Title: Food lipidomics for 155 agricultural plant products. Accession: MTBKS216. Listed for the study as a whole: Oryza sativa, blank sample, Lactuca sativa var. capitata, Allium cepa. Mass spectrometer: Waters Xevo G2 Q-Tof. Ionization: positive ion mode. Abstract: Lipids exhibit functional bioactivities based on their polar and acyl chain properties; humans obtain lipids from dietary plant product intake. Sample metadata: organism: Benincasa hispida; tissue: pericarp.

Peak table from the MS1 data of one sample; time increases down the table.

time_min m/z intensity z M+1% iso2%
8.66 811.749 4.4e2 - - -
8.66 942.830 1.0e3 - - -
8.66 838.786 5.5e2 - - -
8.66 301.214 4.8e2 - - -
8.66 575.504 4.0e2 - - -
8.67 915.828 7.4e2 - - -
8.67 928.831 5.8e2 - - -
8.67 842.763 4.8e2 - - -
8.67 691.512 4.2e2 - - -
8.67 996.862 4.0e2 - - -
8.67 712.499 5.1e2 - - -
8.67 944.868 4.5e2 - - -
8.67 137.107 3.3e2 - - -
8.68 862.793 8.4e2 - - -
8.68 158.154 6.6e2 - - -
8.68 338.344 5.2e2 - - -
8.68 714.701 4.5e2 - - -
8.68 970.808 4.4e2 - - -
8.68 301.219 4.1e2 - - -
8.68 1016.897 3.9e2 - - -
8.68 875.805 1.2e3 - - -
8.68 190.958 9.3e2 - - -
8.68 802.557 5.3e2 - - -
8.68 799.548 5.1e2 1 42 -
8.68 738.703 4.0e2 - - -
8.69 836.780 1.3e3 - - -
8.69 149.019 1.0e3 - - -
8.69 151.121 6.5e2 - - -
8.69 715.648 5.8e2 - - -
8.69 235.168 4.2e2 - - -
8.69 427.386 3.9e2 - - -
8.69 918.826 3.3e2 - - -
8.69 183.150 8.0e2 - - -
8.69 801.562 5.4e2 - - -
8.69 155.118 5.1e2 - - -
8.69 905.744 3.5e2 - - -
8.69 890.809 3.5e2 - - -
8.69 893.528 3.3e2 - - -
8.69 190.955 9.2e2 - - -
8.69 850.799 6.2e2 - - -
